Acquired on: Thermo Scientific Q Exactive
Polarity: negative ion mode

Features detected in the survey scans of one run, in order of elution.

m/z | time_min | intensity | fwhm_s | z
98.974 | 17.58 | 2.5e5 | 3 | -
232.979 | 17.58 | 7.1e4 | 25 | -
87.009 | 17.59 | 2.7e5 | 4 | -
100.004 | 17.59 | 2.1e5 | 4 | -
131.071 | 17.59 | 9.8e4 | 35 | -
113.025 | 17.59 | 9.8e4 | 23 | -
87.020 | 17.59 | 9.2e4 | 29 | -
120.035 | 17.59 | 1.2e5 | 23 | -
283.264 | 17.59 | 8.4e4 | 29 | -
112.041 | 17.59 | 7.4e4 | 26 | -
101.024 | 17.61 | 3.8e5 | 9 | -
103.040 | 17.61 | 1.8e5 | 33 | -
171.102 | 17.61 | 1.6e5 | 37 | -
135.051 | 17.61 | 1.6e5 | 25 | -
115.007 | 17.61 | 1.5e5 | 39 | -
98.975 | 17.62 | 1.6e5 | 4 | -
185.082 | 17.62 | 5.8e4 | 25 | -
122.036 | 17.62 | 7.7e4 | 4 | -
96.938 | 17.63 | 2.2e5 | 5 | -
203.023 | 17.63 | 7.3e4 | 13 | -
178.062 | 17.63 | 5.7e4 | 5 | -
181.091 | 17.65 | 1.0e5 | 27 | -
118.952 | 17.65 | 2.5e5 | 29 | -
158.944 | 17.65 | 1.6e5 | 28 | -
216.928 | 17.66 | 4.5e5 | 34 | -
96.977 | 17.66 | 2.8e5 | 37 | -
370.872 | 17.67 | 5.7e4 | 6 | -
129.092 | 17.67 | 2.5e5 | 2 | -
140.961 | 17.67 | 1.2e5 | 2 | -
98.975 | 17.67 | 8.4e4 | 8 | -
120.067 | 17.67 | 6.3e4 | 23 | -
112.999 | 17.67 | 5.7e4 | 27 | -
92.975 | 17.68 | 3.4e5 | 4 | -
99.038 | 17.69 | 1.0e5 | 4 | -
119.077 | 17.69 | 7.8e4 | 8 | -
83.025 | 17.70 | 4.6e5 | 4 | -
118.994 | 17.70 | 7.1e4 | 7 | -
256.236 | 17.70 | 5.7e4 | 25 | -
96.939 | 17.71 | 2.4e5 | 9 | -
154.940 | 17.71 | 6.7e4 | 13 | -
72.009 | 17.71 | 2.2e5 | 4 | -
100.004 | 17.71 | 1.7e5 | 3 | -
130.088 | 17.72 | 7.2e4 | 29 | -
115.076 | 17.73 | 5.0e5 | 15 | -
156.001 | 17.73 | 4.4e5 | 40 | -
76.970 | 17.73 | 4.0e5 | 10 | -
159.015 | 17.73 | 5.8e4 | 27 | -
91.030 | 17.73 | 1.5e5 | 3 | -
100.004 | 17.74 | 1.8e5 | 2 | -
94.972 | 17.74 | 1.5e5 | 35 | -
124.040 | 17.74 | 8.6e4 | 33 | -
82.030 | 17.74 | 2.0e5 | 28 | -
72.009 | 17.76 | 2.5e5 | 3 | -
97.000 | 17.76 | 2.2e5 | 5 | -
99.037 | 17.76 | 7.7e4 | 5 | -
95.010 | 17.76 | 7.5e4 | 5 | -
201.025 | 17.78 | 3.8e5 | 36 | -
92.975 | 17.78 | 3.8e5 | 5 | -
217.003 | 17.78 | 2.4e5 | 36 | 1
174.992 | 17.78 | 1.0e5 | 33 | -
198.918 | 17.78 | 8.4e4 | 26 | -
167.983 | 17.78 | 5.7e4 | 19 | -
94.952 | 17.78 | 7.7e4 | 7 | -
154.941 | 17.78 | 5.8e4 | 5 | -
119.077 | 17.79 | 6.9e4 | 5 | -
129.092 | 17.79 | 2.5e5 | 4 | -
97.001 | 17.79 | 2.4e5 | 3 | -
95.010 | 17.79 | 8.2e4 | 9 | -
180.041 | 17.79 | 7.2e4 | 30 | -
155.063 | 17.79 | 6.8e4 | 18 | -
227.014 | 17.79 | 6.2e4 | 23 | -
133.014 | 17.79 | 6.1e4 | 20 | -
76.970 | 17.80 | 3.7e5 | 4 | -
87.045 | 17.80 | 3.4e5 | 11 | 1
72.009 | 17.80 | 2.2e5 | 3 | -
97.000 | 17.81 | 2.2e5 | 2 | -
94.951 | 17.81 | 8.6e4 | 9 | -
96.938 | 17.82 | 2.3e5 | 3 | -
100.004 | 17.82 | 1.8e5 | 12 | -
101.024 | 17.82 | 3.6e5 | 9 | -
95.025 | 17.82 | 2.0e5 | 9 | -
137.035 | 17.82 | 1.0e5 | 32 | -
140.964 | 17.84 | 4.4e5 | 2 | -
156.998 | 17.84 | 3.0e5 | 32 | -
141.069 | 17.86 | 3.9e5 | 2 | -
97.000 | 17.86 | 2.4e5 | 6 | -
96.985 | 17.86 | 8.7e4 | 29 | -
83.025 | 17.86 | 4.8e5 | 2 | -
129.092 | 17.86 | 2.2e5 | 4 | -
148.061 | 17.87 | 1.1e5 | 35 | -
101.024 | 17.87 | 3.5e5 | 5 | -
122.033 | 17.87 | 1.5e5 | 4 | -
118.993 | 17.87 | 9.1e4 | 8 | -
98.974 | 17.88 | 2.1e5 | 3 | -
122.025 | 17.88 | 1.1e5 | 11 | -
306.076 | 17.88 | 6.1e4 | 22 | -
141.070 | 17.89 | 4.9e5 | 8 | -
95.025 | 17.89 | 1.8e5 | 5 | -
111.020 | 17.89 | 1.3e5 | 32 | -
114.020 | 17.89 | 1.3e5 | 36 | -
117.019 | 17.89 | 1.1e5 | 34 | -
109.041 | 17.89 | 2.7e5 | 17 | -
107.036 | 17.89 | 1.2e5 | 15 | -
136.052 | 17.89 | 9.4e4 | 7 | -
72.993 | 17.89 | 9.0e4 | 28 | -
102.020 | 17.89 | 7.5e4 | 30 | -
72.009 | 17.90 | 2.3e5 | 8 | -
96.009 | 17.90 | 6.7e4 | 28 | -
95.980 | 17.91 | 4.3e5 | 36 | -
154.947 | 17.91 | 9.0e4 | 28 | -
129.092 | 17.92 | 2.3e5 | 5 | -
105.046 | 17.92 | 9.1e4 | 15 | -
98.025 | 17.92 | 2.0e5 | 8 | -
82.030 | 17.92 | 1.6e5 | 4 | -
91.030 | 17.92 | 1.6e5 | 9 | -
107.044 | 17.92 | 7.5e4 | 15 | -
336.887 | 17.93 | 7.1e4 | 11 | -
92.975 | 17.94 | 3.5e5 | 9 | -
235.953 | 17.94 | 8.4e4 | 9 | -
314.905 | 17.94 | 7.1e4 | 11 | -
76.970 | 17.94 | 3.7e5 | 7 | -
191.020 | 17.94 | 8.3e4 | 17 | -
181.947 | 17.94 | 8.1e4 | 17 | -
198.983 | 17.94 | 7.8e4 | 20 | -
141.071 | 17.95 | 3.6e5 | 3 | -
140.964 | 17.95 | 3.3e5 | 3 | -
176.936 | 17.95 | 2.3e5 | 19 | -
260.892 | 17.95 | 1.5e5 | 26 | -
123.989 | 17.95 | 9.5e4 | 23 | -
101.024 | 17.96 | 3.2e5 | 4 | -
87.009 | 17.96 | 3.0e5 | 9 | -
119.077 | 17.96 | 6.6e4 | 4 | -
120.035 | 17.96 | 1.8e5 | 10 | -
156.991 | 18.04 | 1.4e5 | 6 | 1
